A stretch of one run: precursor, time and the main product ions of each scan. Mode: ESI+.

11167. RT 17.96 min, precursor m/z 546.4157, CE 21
# MZ | Abund
464.057 | 0.36
399.082 | 0.35
346.366 | 0.37
274.850 | 0.41
156.138 | 1.00

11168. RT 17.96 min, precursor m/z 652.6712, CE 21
# MZ | Abund
601.636 | 0.15
555.266 | 0.16
413.672 | 0.13
178.947 | 0.15
103.897 | 0.15
89.116 | 0.25
88.112 | 1.00

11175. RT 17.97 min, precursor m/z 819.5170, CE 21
# MZ | Abund
752.159 | 0.50
539.818 | 0.49
533.121 | 0.60
491.758 | 0.48
435.258 | 0.42
380.167 | 0.53
248.868 | 0.41
156.175 | 1.00
149.930 | 0.45
130.875 | 0.48

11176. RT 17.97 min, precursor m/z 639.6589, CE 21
# MZ | Abund
639.659 | 0.19
566.570 | 0.13
472.902 | 0.13
346.336 | 0.11
329.999 | 0.13
209.045 | 0.12
152.159 | 0.14
102.128 | 1.00

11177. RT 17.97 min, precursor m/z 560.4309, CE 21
# MZ | Abund
518.449 | 0.97
437.672 | 0.81
399.212 | 0.85
301.112 | 1.00
158.964 | 0.87
117.875 | 0.80
80.897 | 0.79
61.021 | 0.83

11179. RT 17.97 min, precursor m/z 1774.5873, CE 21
# MZ | Abund
1005.961 | 0.87
838.462 | 0.78
820.451 | 0.76
760.895 | 0.85
752.257 | 0.93
540.261 | 0.81
290.582 | 0.76
197.094 | 0.87
152.286 | 0.86
151.448 | 1.00

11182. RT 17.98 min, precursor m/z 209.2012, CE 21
# MZ | Abund
209.201 | 1.00
167.034 | 0.01
149.023 | 0.04

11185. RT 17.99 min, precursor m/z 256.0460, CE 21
# MZ | Abund
256.046 | 1.00
194.009 | 0.71
125.107 | 0.10

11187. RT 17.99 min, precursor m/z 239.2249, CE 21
# MZ | Abund
102.128 | 1.00
89.060 | 0.09
70.960 | 0.07
52.965 | 0.06

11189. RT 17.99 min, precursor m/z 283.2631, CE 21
# MZ | Abund
283.263 | 1.00
143.011 | 0.07
131.881 | 0.06

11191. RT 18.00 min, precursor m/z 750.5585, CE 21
# MZ | Abund
750.558 | 0.61
88.112 | 1.00

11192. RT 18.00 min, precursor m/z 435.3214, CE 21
# MZ | Abund
435.325 | 1.00
254.564 | 0.25
99.972 | 0.27
79.141 | 0.27
52.285 | 0.25

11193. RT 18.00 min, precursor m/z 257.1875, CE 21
# MZ | Abund
257.188 | 1.00
205.212 | 0.01
195.012 | 0.02

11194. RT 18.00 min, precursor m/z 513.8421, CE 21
# MZ | Abund
511.238 | 0.91
287.990 | 1.00
241.769 | 0.84
102.022 | 0.96
87.008 | 0.87
64.051 | 0.93
60.974 | 0.76
59.908 | 0.73

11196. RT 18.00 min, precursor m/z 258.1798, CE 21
# MZ | Abund
258.179 | 1.00
210.138 | 0.03
196.005 | 0.09
138.178 | 0.03
137.173 | 0.03
50.968 | 0.03

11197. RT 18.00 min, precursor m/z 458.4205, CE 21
# MZ | Abund
273.703 | 0.49
268.910 | 0.56
202.065 | 1.00
88.891 | 0.43
88.112 | 0.67

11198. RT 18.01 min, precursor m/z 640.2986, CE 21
# MZ | Abund
582.151 | 0.14
521.938 | 0.14
467.117 | 0.17
352.201 | 0.16
173.151 | 0.13
102.128 | 1.00
93.025 | 0.14
74.884 | 0.13

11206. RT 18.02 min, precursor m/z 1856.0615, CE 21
# MZ | Abund
1771.045 | 1.00
732.303 | 0.95
621.874 | 0.90
611.156 | 0.84
293.018 | 0.98
219.693 | 0.89
199.639 | 0.85
170.558 | 0.90

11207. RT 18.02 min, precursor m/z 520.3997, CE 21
# MZ | Abund
434.734 | 0.67
278.332 | 0.61
220.883 | 0.62
154.056 | 0.58
119.101 | 0.66
102.128 | 1.00
60.978 | 0.70

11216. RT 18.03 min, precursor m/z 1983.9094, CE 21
# MZ | Abund
795.749 | 0.88
667.618 | 0.74
521.926 | 1.00
517.592 | 0.79
508.687 | 0.86
497.418 | 0.82
355.805 | 0.84
296.724 | 0.89
280.611 | 0.81
176.922 | 0.75

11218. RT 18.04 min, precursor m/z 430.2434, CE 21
# MZ | Abund
430.243 | 1.00
360.030 | 0.12
158.964 | 0.81
150.109 | 0.10
99.983 | 0.10
60.081 | 0.23

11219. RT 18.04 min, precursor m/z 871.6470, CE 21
# MZ | Abund
869.674 | 0.13
728.380 | 0.12
624.721 | 0.11
467.119 | 0.09
410.080 | 0.10
325.931 | 0.11
317.056 | 0.10
209.201 | 1.00
100.882 | 0.10
98.881 | 0.11

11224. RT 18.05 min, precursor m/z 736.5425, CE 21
# MZ | Abund
736.543 | 1.00
663.453 | 0.12
607.392 | 0.13
551.329 | 0.11
495.266 | 0.06
432.749 | 0.03
372.789 | 0.03
330.188 | 0.03
285.077 | 0.03
199.119 | 0.03
188.100 | 0.03
151.936 | 0.03
112.055 | 0.03

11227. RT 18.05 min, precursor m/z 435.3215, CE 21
# MZ | Abund
391.285 | 1.00
365.743 | 0.65
357.836 | 0.73
259.814 | 0.67
186.847 | 0.70
56.037 | 0.89
50.076 | 0.76

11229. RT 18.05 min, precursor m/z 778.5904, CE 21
# MZ | Abund
274.721 | 0.17
141.017 | 0.15
116.143 | 0.88
116.107 | 1.00

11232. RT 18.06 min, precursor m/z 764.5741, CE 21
# MZ | Abund
764.574 | 0.35
102.128 | 1.00

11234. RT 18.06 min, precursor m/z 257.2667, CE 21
# MZ | Abund
257.267 | 1.00
241.024 | 0.01
196.006 | 0.01
195.013 | 0.02
129.098 | 0.01

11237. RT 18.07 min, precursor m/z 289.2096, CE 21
# MZ | Abund
258.525 | 0.12
212.329 | 0.10
177.717 | 0.11
165.326 | 0.12
140.120 | 0.10
109.156 | 0.10
88.112 | 1.00
77.704 | 0.10
73.193 | 0.11
65.239 | 0.09
64.123 | 0.10
55.075 | 0.10
54.432 | 0.12
52.875 | 0.11

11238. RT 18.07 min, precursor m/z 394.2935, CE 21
# MZ | Abund
394.299 | 0.46
351.203 | 0.27
209.117 | 1.00
179.996 | 0.33
176.196 | 0.28
151.028 | 0.35
76.976 | 0.29
71.086 | 0.39
57.906 | 0.29

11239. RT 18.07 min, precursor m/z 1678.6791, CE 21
# MZ | Abund
1396.835 | 0.92
921.837 | 0.89
797.848 | 0.83
626.007 | 0.88
601.249 | 0.97
486.074 | 0.90
336.661 | 0.97
257.720 | 0.88
180.162 | 0.87
154.381 | 1.00

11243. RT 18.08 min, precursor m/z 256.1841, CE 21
# MZ | Abund
256.184 | 1.00
194.009 | 0.04
125.107 | 0.01

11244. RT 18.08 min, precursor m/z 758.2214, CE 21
# MZ | Abund
758.221 | 1.00
503.107 | 0.12
480.773 | 0.04
429.088 | 0.13
415.036 | 0.19
359.028 | 0.18
355.071 | 0.17
341.018 | 0.08
299.062 | 0.25
295.105 | 0.04
281.051 | 0.11
245.179 | 0.03
225.044 | 0.05
221.085 | 0.11
182.084 | 0.04
151.115 | 0.03
149.045 | 0.11
99.963 | 0.05

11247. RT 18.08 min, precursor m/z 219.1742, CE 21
# MZ | Abund
219.174 | 1.00
183.855 | 0.02
122.979 | 0.03
71.037 | 0.03

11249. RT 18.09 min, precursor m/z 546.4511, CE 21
# MZ | Abund
452.969 | 0.31
408.299 | 0.33
195.794 | 0.32
156.138 | 1.00
149.018 | 0.35
126.954 | 0.33
73.935 | 0.32

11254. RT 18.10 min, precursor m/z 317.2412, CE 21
# MZ | Abund
265.257 | 0.08
256.821 | 0.07
244.310 | 0.07
185.089 | 0.07
179.105 | 0.08
102.128 | 1.00
62.001 | 0.07
53.998 | 0.07
53.950 | 0.07
53.082 | 0.08

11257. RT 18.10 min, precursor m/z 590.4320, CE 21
# MZ | Abund
590.429 | 0.30
544.815 | 0.13
532.180 | 0.14
422.849 | 0.14
360.989 | 0.16
220.945 | 0.13
179.854 | 0.13
107.869 | 0.12
102.128 | 1.00

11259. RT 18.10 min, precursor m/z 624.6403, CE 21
# MZ | Abund
301.412 | 0.17
205.615 | 0.17
205.187 | 0.16
152.450 | 0.19
88.112 | 1.00
86.682 | 0.17
86.304 | 0.18

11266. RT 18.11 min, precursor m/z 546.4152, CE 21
# MZ | Abund
171.793 | 0.53
156.139 | 1.00
79.906 | 0.47

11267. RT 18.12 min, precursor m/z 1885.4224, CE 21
# MZ | Abund
1176.226 | 0.89
623.095 | 0.81
570.366 | 0.75
521.151 | 0.77
449.753 | 1.00
370.574 | 0.78
358.002 | 0.78
350.899 | 0.78
244.977 | 0.69

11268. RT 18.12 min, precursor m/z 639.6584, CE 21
# MZ | Abund
639.659 | 0.26
568.085 | 0.12
381.297 | 0.12
297.259 | 0.13
230.215 | 0.12
208.915 | 0.13
166.967 | 0.12
143.878 | 0.11
138.994 | 0.12
109.968 | 0.12
103.131 | 0.17
102.128 | 1.00
85.103 | 0.10

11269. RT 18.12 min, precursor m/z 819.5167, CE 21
# MZ | Abund
521.729 | 0.42
231.814 | 0.41
177.088 | 0.42
156.175 | 1.00
105.984 | 0.41

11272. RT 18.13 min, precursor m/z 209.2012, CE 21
# MZ | Abund
209.201 | 1.00
167.034 | 0.01
149.023 | 0.03

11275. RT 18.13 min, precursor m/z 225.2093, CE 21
# MZ | Abund
102.128 | 1.00
100.112 | 0.74
88.112 | 0.13

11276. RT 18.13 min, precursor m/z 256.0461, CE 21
# MZ | Abund
256.046 | 1.00
194.009 | 0.69

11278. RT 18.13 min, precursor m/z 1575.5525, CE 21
# MZ | Abund
1432.147 | 0.91
954.526 | 0.90
746.777 | 0.88
736.350 | 1.00
718.038 | 0.88
556.668 | 0.90
453.709 | 0.96
294.474 | 0.92
289.710 | 0.76
283.351 | 0.86

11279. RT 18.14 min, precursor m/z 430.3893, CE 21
# MZ | Abund
430.387 | 0.17
300.885 | 0.10
229.938 | 0.11
187.889 | 0.10
158.964 | 1.00
88.881 | 0.10
67.883 | 0.12
60.081 | 0.34

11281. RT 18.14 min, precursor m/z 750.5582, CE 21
# MZ | Abund
750.558 | 0.57
88.112 | 1.00

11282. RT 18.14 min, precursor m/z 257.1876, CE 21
# MZ | Abund
257.188 | 1.00
195.013 | 0.02
144.816 | 0.01
105.129 | 0.01
64.094 | 0.01

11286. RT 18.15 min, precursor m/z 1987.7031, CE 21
# MZ | Abund
895.503 | 0.97
733.530 | 1.00
524.613 | 0.86
404.014 | 0.85
196.628 | 0.97
160.847 | 0.81

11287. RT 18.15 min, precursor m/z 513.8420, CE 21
# MZ | Abund
262.070 | 1.00
184.005 | 0.86
161.020 | 0.95
107.843 | 0.77
100.091 | 0.95
75.049 | 0.92

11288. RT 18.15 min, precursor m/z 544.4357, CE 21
# MZ | Abund
510.744 | 0.79
427.476 | 0.68
364.258 | 1.00
224.021 | 0.83
154.158 | 0.80
120.921 | 0.74
80.918 | 0.81

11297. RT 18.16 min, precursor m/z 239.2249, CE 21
# MZ | Abund
203.764 | 0.06
202.065 | 0.10
177.002 | 0.06
117.086 | 0.06
110.109 | 0.06
102.128 | 1.00
83.120 | 0.07
66.041 | 0.06

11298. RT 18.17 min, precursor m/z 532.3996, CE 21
# MZ | Abund
501.473 | 0.25
432.934 | 0.27
325.094 | 0.28
163.977 | 0.30
144.180 | 0.23
142.123 | 1.00
130.868 | 0.31
125.033 | 0.23
103.849 | 0.26
94.931 | 0.21

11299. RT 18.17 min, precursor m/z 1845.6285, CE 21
# MZ | Abund
757.413 | 0.74
242.408 | 0.68
238.999 | 0.65
197.440 | 0.72
188.267 | 0.71
166.351 | 1.00

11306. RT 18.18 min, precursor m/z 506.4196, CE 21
# MZ | Abund
496.581 | 0.71
373.975 | 0.91
120.848 | 0.84
70.970 | 0.83
64.977 | 1.00

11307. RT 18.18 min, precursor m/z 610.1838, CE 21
# MZ | Abund
610.184 | 1.00
537.535 | 0.17
495.517 | 0.11
452.883 | 0.09
355.070 | 0.66
305.151 | 0.11
208.147 | 0.10

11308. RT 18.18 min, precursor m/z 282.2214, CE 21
# MZ | Abund
282.222 | 1.00
273.768 | 0.04
247.960 | 0.06
177.983 | 0.04
77.028 | 0.04

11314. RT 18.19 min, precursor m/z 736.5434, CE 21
# MZ | Abund
736.542 | 1.00
671.023 | 0.03
663.454 | 0.12
607.390 | 0.10
551.328 | 0.11
520.861 | 0.03
495.266 | 0.03
488.768 | 0.03
350.159 | 0.03
341.948 | 0.03
315.248 | 0.02
256.004 | 0.03
247.262 | 0.03
183.804 | 0.03
134.113 | 0.03

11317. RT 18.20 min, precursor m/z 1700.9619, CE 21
# MZ | Abund
1698.675 | 0.97
1633.870 | 0.84
715.636 | 1.00
712.728 | 0.74
305.032 | 0.88
275.357 | 0.80
244.755 | 0.82
223.926 | 0.96

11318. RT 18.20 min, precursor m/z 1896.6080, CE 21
# MZ | Abund
1564.253 | 0.87
980.487 | 0.87
823.680 | 0.86
789.098 | 0.95
580.706 | 0.84
323.712 | 0.90
314.670 | 0.85
312.854 | 1.00
188.655 | 0.80

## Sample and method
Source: Homo sapiens; human cytomegalovirus
Instrument: Thermo Orbitrap Exploris 240
Preparation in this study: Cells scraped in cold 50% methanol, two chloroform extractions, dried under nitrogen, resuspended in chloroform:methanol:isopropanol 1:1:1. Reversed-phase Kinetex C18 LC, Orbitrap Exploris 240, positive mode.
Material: cultured primary fibroblast cells
Strain: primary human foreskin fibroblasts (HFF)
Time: 72 hours post infection
Dose: 100 ug/mL
Treatment: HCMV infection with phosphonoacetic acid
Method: positive mode, reversed phase C18
Data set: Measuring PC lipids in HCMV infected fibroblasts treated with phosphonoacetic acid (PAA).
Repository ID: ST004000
